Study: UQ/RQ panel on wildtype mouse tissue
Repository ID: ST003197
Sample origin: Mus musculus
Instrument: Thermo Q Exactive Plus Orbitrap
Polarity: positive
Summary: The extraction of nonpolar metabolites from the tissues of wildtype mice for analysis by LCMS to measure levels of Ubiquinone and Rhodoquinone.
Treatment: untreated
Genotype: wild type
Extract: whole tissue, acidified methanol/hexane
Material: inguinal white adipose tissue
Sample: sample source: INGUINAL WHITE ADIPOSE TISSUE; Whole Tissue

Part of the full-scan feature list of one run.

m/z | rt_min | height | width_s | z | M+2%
688.524 | 5.69 | 2.2e4 | 7 | - | -
677.475 | 5.69 | 2.2e4 | 3 | - | -
956.709 | 5.69 | 1.9e4 | 9 | - | -
761.575 | 5.69 | 1.7e4 | 7 | - | -
977.726 | 5.69 | 1.7e4 | 7 | - | -
823.603 | 5.69 | 1.5e4 | 7 | - | -
829.617 | 5.70 | 2.4e4 | 14 | - | -
809.580 | 5.70 | 2.2e4 | 4 | - | -
994.733 | 5.70 | 1.6e4 | 4 | - | -
651.450 | 5.70 | 1.5e4 | 7 | - | -
729.423 | 5.71 | 2.8e4 | 16 | - | -
610.608 | 5.71 | 2.4e4 | 6 | - | -
956.724 | 5.71 | 1.7e4 | 8 | - | -
837.633 | 5.72 | 3.4e4 | 6 | 1 | -
672.536 | 5.72 | 2.7e4 | 8 | - | -
857.648 | 5.72 | 2.2e4 | 2 | - | -
972.849 | 5.72 | 1.8e4 | 7 | - | -
789.599 | 5.72 | 1.6e4 | 10 | - | -
906.827 | 5.72 | 1.5e4 | 4 | - | -
929.702 | 5.73 | 4.9e4 | 4 | - | -
932.698 | 5.73 | 4.7e4 | 12 | - | -
879.669 | 5.73 | 4.5e4 | 7 | - | -
647.477 | 5.73 | 4.5e4 | 10 | - | -
671.472 | 5.73 | 4.2e4 | 94 | - | -
861.701 | 5.73 | 4.2e4 | 8 | - | -
631.480 | 5.73 | 3.7e4 | 45 | - | -
617.522 | 5.73 | 3.6e4 | 9 | - | -
799.571 | 5.73 | 3.5e4 | 22 | - | -
785.580 | 5.73 | 3.4e4 | 16 | - | -
825.596 | 5.73 | 3.4e4 | 4 | - | -
623.508 | 5.73 | 2.9e4 | 13 | 1 | -
775.577 | 5.73 | 2.8e4 | 23 | - | -
683.432 | 5.73 | 2.6e4 | 130 | - | -
726.453 | 5.73 | 2.6e4 | 52 | - | -
731.549 | 5.73 | 2.6e4 | 17 | - | -
649.443 | 5.73 | 2.5e4 | 11 | - | -
993.716 | 5.73 | 2.5e4 | 12 | - | -
827.589 | 5.73 | 2.4e4 | 15 | - | -
966.755 | 5.73 | 2.3e4 | 7 | - | -
693.471 | 5.73 | 2.1e4 | 45 | - | -
964.749 | 5.73 | 2.0e4 | 18 | - | -
817.581 | 5.73 | 1.8e4 | 2 | - | -
674.502 | 5.73 | 1.7e4 | 14 | - | -
618.517 | 5.73 | 1.6e4 | 11 | - | -
614.811 | 5.73 | 1.6e4 | 9 | - | -
716.548 | 5.73 | 1.5e4 | 6 | - | -
666.457 | 5.73 | 1.5e4 | 28 | - | -
919.216 | 5.73 | 1.5e4 | 7 | - | -
665.583 | 5.73 | 1.5e4 | 8 | - | -
735.521 | 5.73 | 1.5e4 | 22 | - | -
960.703 | 5.74 | 2.1e4 | 4 | - | -
605.414 | 5.74 | 1.8e4 | 45 | - | -
701.529 | 5.74 | 1.6e4 | 62 | - | -
983.681 | 5.75 | 2.6e4 | 10 | - | -
656.502 | 5.75 | 1.8e4 | 17 | - | -
853.720 | 5.75 | 1.8e4 | 4 | - | -
945.840 | 5.76 | 2.5e4 | 4 | - | -
880.778 | 5.76 | 2.0e4 | 7 | - | -
812.612 | 5.76 | 1.5e4 | 4 | - | -
688.537 | 5.77 | 3.0e4 | 7 | - | -
670.414 | 5.77 | 2.2e4 | 12 | - | -
932.214 | 5.77 | 2.0e4 | 7 | - | -
730.561 | 5.77 | 1.9e4 | 47 | - | -
858.644 | 5.77 | 1.8e4 | 2 | - | -
716.557 | 5.77 | 1.7e4 | 5 | - | -
698.437 | 5.77 | 1.5e4 | 11 | - | -
944.698 | 5.78 | 3.5e4 | 6 | - | -
877.674 | 5.78 | 3.4e4 | 6 | - | -
644.494 | 5.78 | 2.6e4 | 6 | - | -
983.669 | 5.78 | 2.2e4 | 4 | - | -
919.204 | 5.78 | 1.9e4 | 4 | 1 | -
767.542 | 5.78 | 1.7e4 | 13 | - | -
830.743 | 5.78 | 1.5e4 | 6 | - | -
879.648 | 5.79 | 3.4e4 | 5 | - | -
727.450 | 5.79 | 2.7e4 | 11 | - | -
639.416 | 5.79 | 2.5e4 | 33 | - | -
932.837 | 5.79 | 2.1e4 | 6 | - | -
933.211 | 5.79 | 2.0e4 | 5 | - | -
783.565 | 5.79 | 1.9e4 | 4 | - | -
984.690 | 5.79 | 1.7e4 | 4 | 1 | -
965.727 | 5.80 | 3.0e4 | 4 | - | -
930.799 | 5.80 | 2.1e4 | 7 | - | -
760.572 | 5.80 | 1.8e4 | 9 | - | -
661.445 | 5.80 | 1.6e4 | 7 | - | -
906.810 | 5.81 | 3.6e4 | 7 | - | -
787.598 | 5.81 | 2.5e4 | 10 | - | -
672.519 | 5.81 | 1.9e4 | 4 | - | -
857.766 | 5.81 | 1.8e4 | 2 | - | -
770.607 | 5.81 | 1.8e4 | 28 | - | -
755.571 | 5.81 | 1.6e4 | 14 | - | -
813.602 | 5.82 | 3.0e4 | 9 | - | -
801.602 | 5.82 | 3.0e4 | 7 | - | -
766.524 | 5.82 | 2.6e4 | 75 | - | -
825.588 | 5.82 | 2.4e4 | 10 | - | -
874.701 | 5.82 | 2.2e4 | 4 | - | -
994.724 | 5.82 | 1.7e4 | 9 | - | -
675.501 | 5.82 | 1.6e4 | 2 | - | -
646.461 | 5.82 | 1.5e4 | 26 | - | -
932.671 | 5.83 | 4.7e4 | 6 | - | -
955.720 | 5.83 | 3.8e4 | 9 | - | -
731.560 | 5.83 | 2.3e4 | 6 | - | -
783.596 | 5.83 | 2.2e4 | 6 | - | -
729.404 | 5.83 | 2.2e4 | 14 | - | -
797.563 | 5.83 | 2.0e4 | 4 | - | -
642.372 | 5.83 | 1.9e4 | 52 | - | -
838.612 | 5.83 | 1.6e4 | 4 | - | -
705.511 | 5.83 | 1.6e4 | 11 | - | -
647.488 | 5.84 | 4.2e4 | 4 | - | -
857.642 | 5.84 | 2.9e4 | 4 | - | -
636.665 | 5.84 | 2.3e4 | 6 | 1 | -
759.564 | 5.86 | 2.4e4 | 11 | - | -
956.708 | 5.86 | 2.1e4 | 5 | - | -
829.603 | 5.86 | 1.7e4 | 10 | - | -
621.633 | 5.87 | 1.5e4 | 12 | - | -
672.533 | 5.88 | 2.1e4 | 22 | - | -
856.646 | 5.88 | 2.0e4 | 4 | - | -
659.520 | 5.88 | 1.9e4 | 6 | - | -
677.475 | 5.89 | 2.4e4 | 28 | - | -
774.577 | 5.89 | 2.2e4 | 73 | - | -
622.404 | 5.89 | 2.1e4 | 3 | - | -
924.219 | 5.89 | 1.8e4 | 10 | - | -
911.209 | 5.89 | 1.5e4 | 10 | - | -
674.421 | 5.90 | 4.0e4 | 5 | - | -
959.689 | 5.90 | 3.7e4 | 29 | - | -
855.621 | 5.90 | 3.2e4 | 9 | - | -
619.438 | 5.90 | 2.7e4 | 58 | - | -
610.600 | 5.90 | 2.6e4 | 14 | 1 | -
648.421 | 5.90 | 2.6e4 | 12 | - | -
948.709 | 5.90 | 2.5e4 | 6 | - | -
858.660 | 5.90 | 2.4e4 | 4 | - | -
773.570 | 5.90 | 2.3e4 | 17 | - | -
632.489 | 5.90 | 1.9e4 | 35 | - | -
745.557 | 5.90 | 1.8e4 | 4 | - | -
746.556 | 5.90 | 1.7e4 | 23 | - | -
643.446 | 5.90 | 1.6e4 | 17 | - | -
878.770 | 5.91 | 3.3e4 | 7 | - | -
827.711 | 5.91 | 2.8e4 | 9 | - | -
649.426 | 5.91 | 2.6e4 | 4 | - | -
937.222 | 5.91 | 2.4e4 | 10 | - | -
950.693 | 5.91 | 2.2e4 | 9 | - | -
895.199 | 5.91 | 1.8e4 | 9 | - | -
760.579 | 5.91 | 1.7e4 | 6 | - | -
699.519 | 5.91 | 1.6e4 | 24 | - | -
986.697 | 5.91 | 1.6e4 | 16 | - | -
721.499 | 5.91 | 1.5e4 | 22 | - | -
909.212 | 5.91 | 1.5e4 | 10 | - | -
949.229 | 5.92 | 2.1e4 | 12 | 1 | -
851.720 | 5.94 | 4.7e4 | 9 | - | -
960.688 | 5.94 | 2.9e4 | 14 | 1 | -
936.224 | 5.94 | 2.5e4 | 10 | - | -
688.530 | 5.94 | 2.3e4 | 27 | - | -
910.208 | 5.94 | 2.2e4 | 10 | - | -
691.498 | 5.94 | 1.6e4 | 7 | - | -
628.496 | 5.95 | 2.9e4 | 255 | - | -
674.438 | 5.95 | 2.5e4 | 5 | - | -
723.501 | 5.95 | 1.9e4 | 6 | - | -
810.565 | 5.95 | 1.8e4 | 4 | - | -
776.578 | 5.95 | 1.7e4 | 8 | - | -
729.538 | 5.95 | 1.6e4 | 36 | - | -
792.720 | 5.96 | 3.1e4 | 7 | 1 | -
767.529 | 5.96 | 1.8e4 | 7 | - | -
896.194 | 5.96 | 1.5e4 | 12 | - | -
833.602 | 5.96 | 1.5e4 | 7 | - | -
951.691 | 5.97 | 3.8e4 | 3 | - | -
930.677 | 5.97 | 2.7e4 | 6 | - | -
788.608 | 5.97 | 2.7e4 | 53 | - | -
787.625 | 5.97 | 2.7e4 | 4 | - | -
811.566 | 5.97 | 2.6e4 | 4 | - | -
752.501 | 5.97 | 2.3e4 | 6 | - | -
821.592 | 5.97 | 1.5e4 | 4 | - | -
771.654 | 5.98 | 3.4e4 | 5 | - | -
803.590 | 5.98 | 2.1e4 | 46 | 1 | -
621.434 | 5.99 | 3.5e4 | 56 | - | -
923.214 | 5.99 | 2.7e4 | 13 | - | -
880.644 | 5.99 | 2.1e4 | 7 | - | -
802.577 | 5.99 | 1.9e4 | 6 | - | -
650.438 | 5.99 | 1.8e4 | 23 | - | -
605.404 | 5.99 | 1.7e4 | 9 | - | -
753.516 | 5.99 | 1.7e4 | 40 | - | -
796.522 | 5.99 | 1.5e4 | 6 | - | -
660.499 | 6.00 | 2.0e4 | 57 | - | -
644.509 | 6.01 | 2.4e4 | 8 | - | -
862.773 | 6.01 | 1.9e4 | 12 | - | -
861.620 | 6.01 | 1.7e4 | 7 | - | -
842.705 | 6.02 | 3.2e4 | 16 | - | -
649.432 | 6.02 | 3.0e4 | 12 | - | -
837.603 | 6.02 | 3.0e4 | 17 | - | -
858.667 | 6.02 | 2.9e4 | 8 | - | -
947.663 | 6.02 | 2.9e4 | 9 | - | -
785.570 | 6.02 | 2.7e4 | 17 | - | -
673.507 | 6.02 | 2.7e4 | 6 | - | -
775.572 | 6.02 | 2.6e4 | 15 | - | -
961.700 | 6.02 | 2.5e4 | 4 | - | -
852.734 | 6.02 | 2.2e4 | 9 | - | -
809.586 | 6.02 | 2.2e4 | 14 | - | -
829.616 | 6.02 | 2.1e4 | 8 | - | -
968.736 | 6.02 | 2.1e4 | 11 | - | -
691.495 | 6.02 | 1.6e4 | 13 | - | -
758.587 | 6.02 | 1.6e4 | 4 | - | -
703.412 | 6.02 | 1.6e4 | 20 | - | -
